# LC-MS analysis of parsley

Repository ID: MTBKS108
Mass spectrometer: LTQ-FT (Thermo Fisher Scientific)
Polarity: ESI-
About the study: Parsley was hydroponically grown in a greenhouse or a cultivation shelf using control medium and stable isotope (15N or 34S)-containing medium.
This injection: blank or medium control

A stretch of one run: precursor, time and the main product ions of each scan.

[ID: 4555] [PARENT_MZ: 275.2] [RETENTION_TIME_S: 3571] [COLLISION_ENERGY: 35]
ProductMz    Height %
257.2        100

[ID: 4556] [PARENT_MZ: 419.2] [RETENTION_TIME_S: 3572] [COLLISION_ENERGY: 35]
ProductMz    Height %
373.1        100
355.3        40
409.4        25
401.1        17
402.2        12
384.1        8
375.2        8
373.9        7
339.4        6
351.0        5
259.2        5
357.3        5
285.1        5

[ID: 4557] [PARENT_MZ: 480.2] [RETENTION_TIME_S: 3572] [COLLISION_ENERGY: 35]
ProductMz    Height %
444.1        100
415.8        29
462.8        27
462.0        27
433.8        20
302.0        19
424.0        15
247.1        15
332.5        15
470.8        14
391.8        13
442.3        12
441.3        12
223.0        12

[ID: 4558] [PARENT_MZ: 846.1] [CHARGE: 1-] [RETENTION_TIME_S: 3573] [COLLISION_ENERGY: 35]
ProductMz    Height %
489.3        100
751.1        87
825.4        82
795.4        82
841.1        65
341.2        59
844.2        58
798.9        56
774.3        36
792.3        31
790.7        30
800.9        21

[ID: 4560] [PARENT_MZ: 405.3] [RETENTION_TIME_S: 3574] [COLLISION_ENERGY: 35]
ProductMz    Height %
359.2        100
341.4        32
387.2        12
388.0        6
343.4        5
369.4        5
309.0        4

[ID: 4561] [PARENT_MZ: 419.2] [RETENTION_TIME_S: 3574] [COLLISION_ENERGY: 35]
ProductMz    Height %
373.1        100
355.4        28
375.0        23
401.1        14
337.5        6
327.1        5
390.7        5
304.8        4
402.6        4

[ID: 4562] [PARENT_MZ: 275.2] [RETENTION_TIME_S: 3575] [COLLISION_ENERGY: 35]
ProductMz    Height %
257.2        100

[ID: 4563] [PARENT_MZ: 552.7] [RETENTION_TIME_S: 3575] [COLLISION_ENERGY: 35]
ProductMz    Height %
456.2        100
221.8        65
516.2        64
534.8        58
548.3        28
506.2        22
286.7        19
480.8        13
514.2        12
408.8        11
457.2        10
509.5        10
517.1        9
407.2        9

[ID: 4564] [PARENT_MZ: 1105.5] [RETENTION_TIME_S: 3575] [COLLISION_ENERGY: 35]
ProductMz    Height %
1021.7       100
1087.7       86
1076.8       26

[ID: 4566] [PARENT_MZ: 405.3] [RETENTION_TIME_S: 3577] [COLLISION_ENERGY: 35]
ProductMz    Height %
359.3        100
341.3        22
387.2        17
369.9        10
307.0        6
395.4        6
361.1        6
309.1        5

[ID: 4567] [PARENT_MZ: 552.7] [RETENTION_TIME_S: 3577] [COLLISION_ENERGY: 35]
ProductMz    Height %
456.4        100
535.1        59
222.0        58
455.7        40
508.6        35
507.3        24
506.1        22
494.5        18
466.8        18
425.3        18
516.3        17
468.6        12
521.3        12
308.1        11

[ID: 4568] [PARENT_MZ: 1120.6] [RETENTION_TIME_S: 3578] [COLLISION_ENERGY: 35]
ProductMz    Height %
1112.0       100
1075.7       29
1056.6       27

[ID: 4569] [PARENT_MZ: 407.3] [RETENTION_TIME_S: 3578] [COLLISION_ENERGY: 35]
ProductMz    Height %
311.0        100
389.1        33
361.2        31
343.4        14
371.1        12
293.1        11
312.1        6
372.2        6
329.2        4

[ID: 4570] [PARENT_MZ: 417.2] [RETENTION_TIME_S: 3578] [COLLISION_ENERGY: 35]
ProductMz    Height %
353.3        100
371.2        71
399.1        23
408.6        19
313.1        11
237.3        10
389.2        10
381.2        9
162.8        9
332.0        8
337.3        8
349.1        7
401.5        7
335.3        6

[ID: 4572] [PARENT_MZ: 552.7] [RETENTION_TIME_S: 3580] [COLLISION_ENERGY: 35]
ProductMz    Height %
456.2        100
221.7        96
534.8        49
506.9        40
514.2        37
509.3        31
457.1        30
508.3        30
516.4        24
517.1        20
203.9        17
384.8        16
219.9        15
536.2        15

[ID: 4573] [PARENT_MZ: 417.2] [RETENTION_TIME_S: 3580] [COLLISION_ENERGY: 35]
ProductMz    Height %
371.2        100
353.3        93
370.4        36
399.2        24
349.2        20
372.8        20
381.4        16
289.2        16
313.3        15
373.4        13
339.1        12
355.1        11
374.8        11
352.7        10

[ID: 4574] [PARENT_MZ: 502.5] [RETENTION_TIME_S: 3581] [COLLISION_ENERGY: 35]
ProductMz    Height %
456.1        100
475.0        83
485.1        56
466.3        55
483.4        54
484.3        41
464.1        27
457.1        27
458.9        26
448.3        25
467.4        24
414.3        24
435.3        22
384.1        20

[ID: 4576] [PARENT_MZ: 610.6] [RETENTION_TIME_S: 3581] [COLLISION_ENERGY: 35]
ProductMz    Height %
592.1        100
564.1        99
492.4        95
574.6        55
593.1        25
542.9        23
588.8        23
218.1        18
327.3        16
536.7        12
566.5        12
498.9        11
605.4        11
489.7        11

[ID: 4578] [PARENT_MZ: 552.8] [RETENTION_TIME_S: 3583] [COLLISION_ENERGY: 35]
ProductMz    Height %
456.4        100
514.1        86
221.9        86
534.4        66
545.5        54
464.0        42
457.4        31
462.3        28
516.3        28
538.4        27
403.2        26
535.3        25
530.2        21
447.1        17

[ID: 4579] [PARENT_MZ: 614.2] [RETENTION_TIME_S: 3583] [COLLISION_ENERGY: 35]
ProductMz    Height %
568.2        100
604.7        99
595.7        50
530.3        31
517.5        28
578.3        21
569.8        19
592.0        14
500.0        12
596.9        11
503.9        10
532.3        8
246.0        8
554.5        8

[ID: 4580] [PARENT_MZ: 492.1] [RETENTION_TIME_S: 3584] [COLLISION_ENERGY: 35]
ProductMz    Height %
456.3        100
454.3        52
455.4        41
445.4        35
446.2        12
406.9        11
473.6        5
213.0        4

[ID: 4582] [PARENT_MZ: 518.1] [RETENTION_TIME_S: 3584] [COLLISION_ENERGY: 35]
ProductMz    Height %
482.3        100
499.9        51
455.3        30
471.4        22
503.6        19
480.5        13
454.2        10
473.7        8
431.0        7
472.3        5
399.2        5
441.9        5
200.8        5
347.3        4

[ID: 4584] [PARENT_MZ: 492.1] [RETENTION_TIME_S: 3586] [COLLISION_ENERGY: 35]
ProductMz    Height %
456.3        100
454.1        34
445.4        30
455.2        23
446.5        9
473.5        6
407.1        6
448.3        4

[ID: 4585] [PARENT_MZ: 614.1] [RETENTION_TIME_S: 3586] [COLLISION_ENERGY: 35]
ProductMz    Height %
425.4        100
568.1        98
383.2        76
547.3        68
605.0        58
518.2        46
597.3        45
527.0        43
595.8        35
569.2        35
262.5        32
571.2        30
572.8        30
526.0        27

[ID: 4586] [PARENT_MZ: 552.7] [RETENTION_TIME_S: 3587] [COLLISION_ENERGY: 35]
ProductMz    Height %
456.3        100
516.2        71
221.8        69
534.7        65
204.0        49
506.1        43
507.1        38
517.1        24
480.8        20
535.4        18
454.2        15
219.9        14
489.4        14
401.2        13

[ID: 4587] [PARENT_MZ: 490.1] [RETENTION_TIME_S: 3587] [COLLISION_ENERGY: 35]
ProductMz    Height %
454.2        100
446.3        4
443.1        4

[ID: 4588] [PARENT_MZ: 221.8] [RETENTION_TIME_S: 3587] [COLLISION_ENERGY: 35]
ProductMz    Height %
203.8        100
204.9        11
185.7        7
222.0        5
177.4        5

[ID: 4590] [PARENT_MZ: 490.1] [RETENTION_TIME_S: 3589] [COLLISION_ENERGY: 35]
ProductMz    Height %
454.2        100
444.0        7
473.2        5
471.6        4
472.4        4
453.5        4

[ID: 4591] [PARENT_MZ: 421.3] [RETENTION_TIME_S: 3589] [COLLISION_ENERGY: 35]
ProductMz    Height %
375.2        100
357.4        86
325.4        41
241.6        26
376.1        22
384.3        21
339.4        18
377.2        17
386.0        15
352.8        15
403.5        12
385.2        10
415.1        10
402.8        8

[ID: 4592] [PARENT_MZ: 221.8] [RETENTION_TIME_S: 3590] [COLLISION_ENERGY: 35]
ProductMz    Height %
203.8        100
177.8        7
178.5        4
